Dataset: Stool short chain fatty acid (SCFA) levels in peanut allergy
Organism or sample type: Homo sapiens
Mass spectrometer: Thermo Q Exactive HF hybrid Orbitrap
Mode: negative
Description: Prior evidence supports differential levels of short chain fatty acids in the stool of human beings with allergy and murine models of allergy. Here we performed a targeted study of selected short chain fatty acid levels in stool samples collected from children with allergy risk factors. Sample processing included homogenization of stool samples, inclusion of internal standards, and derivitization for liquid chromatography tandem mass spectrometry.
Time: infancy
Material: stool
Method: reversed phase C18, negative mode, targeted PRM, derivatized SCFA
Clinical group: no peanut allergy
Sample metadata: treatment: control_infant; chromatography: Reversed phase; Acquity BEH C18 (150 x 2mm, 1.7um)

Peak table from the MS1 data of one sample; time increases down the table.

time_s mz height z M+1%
550 325.1116 1.2e4 - -
550 407.2805 1.5e4 1 31
550 324.1758 1.3e4 - -
550 235.8616 9.6e3 - -
550 340.2034 6.8e3 - -
550 475.2679 8.3e3 - -
550 261.0630 6.6e3 - -
550 222.0517 3.9e3 - -
551 187.9412 7.9e3 - -
551 438.1689 5.9e3 - -
551 318.8750 7.0e3 - -
551 436.8772 7.7e3 - -
551 285.1167 4.0e3 - -
552 405.2647 4.1e3 - -
552 387.1148 4.0e3 - -
552 311.1324 2.3e4 - -
552 325.8623 9.4e3 - -
552 202.9179 5.8e3 - -
552 451.2705 4.4e3 - -
552 386.8626 5.0e3 - -
552 171.8312 4.9e3 - -
552 299.0998 1.2e4 - -
552 160.9346 8.7e3 - -
553 272.0809 1.5e4 - -
553 332.9949 5.9e3 - -
553 274.0780 5.7e3 - -
553 343.8936 4.0e3 - -
553 312.1722 1.5e4 - -
553 393.1721 1.1e4 - -
553 207.9841 4.4e3 - -
553 275.0750 3.9e3 - -
553 296.9977 9.2e3 - -
553 487.2373 6.6e3 - -
553 214.8789 6.5e3 - -
553 216.8534 5.7e3 - -
553 242.8746 5.5e3 - -
553 265.1480 4.7e3 - -
553 438.8741 4.7e3 - -
553 312.1359 4.7e3 - -
554 427.8585 6.5e3 - -
554 313.1656 2.0e4 - -
554 151.0391 1.5e4 - -
554 234.7613 1.0e4 - -
554 223.9018 7.6e3 - -
554 196.9756 6.1e3 - -
555 320.8909 1.6e4 - -
555 209.0849 7.9e3 - -
555 185.9154 1.5e4 - -
555 417.0688 9.6e3 - -
555 381.1355 2.2e4 - -
555 337.0573 2.1e4 - -
555 415.0734 1.9e4 - -
555 403.8783 1.0e4 - -
555 440.0654 1.0e4 - -
556 354.0785 2.7e4 - -
556 347.0544 2.1e4 - -
556 388.0880 1.9e4 - -
556 284.1314 1.6e4 - -
556 333.1768 2.7e4 - -
556 345.0855 1.9e4 - -
556 456.0753 1.7e4 - -
556 400.9094 1.3e4 - -
556 182.9766 1.2e4 - -
556 459.1473 1.1e4 - -
556 176.9514 1.1e4 - -
557 212.8816 2.2e4 - -
557 321.1766 2.2e4 - -
557 355.0863 2.1e4 - -
557 289.1536 1.9e4 - -
557 401.9258 1.9e4 - -
557 309.1538 1.8e4 - -
557 344.0624 1.4e4 - -
557 382.0513 1.4e4 - -
557 377.2391 2.3e4 - -
557 243.9470 2.2e4 - -
557 362.0903 2.0e4 - -
557 232.7639 1.5e4 - -
558 370.0255 2.4e4 - -
558 359.0345 2.2e4 - -
558 389.0771 2.1e4 - -
558 343.0427 2.0e4 - -
558 306.1437 1.9e4 - -
558 448.0419 1.4e4 - -
558 198.9222 1.4e4 - -
558 213.9107 1.2e4 - -
558 241.1356 2.3e4 - -
558 356.1350 1.9e4 - -
558 196.9463 1.5e4 - -
558 187.0969 1.3e4 - -
558 394.8916 1.1e4 - -
558 176.8834 1.1e4 - -
559 200.9190 1.1e4 - -
559 307.8906 9.7e3 - -
559 227.9666 8.6e3 - -
559 323.9094 6.7e3 - -
559 188.9325 5.4e3 - -
559 215.1285 1.1e4 - -
559 252.0124 1.1e4 - -
559 235.8621 1.0e4 - -
559 187.9412 9.0e3 - -
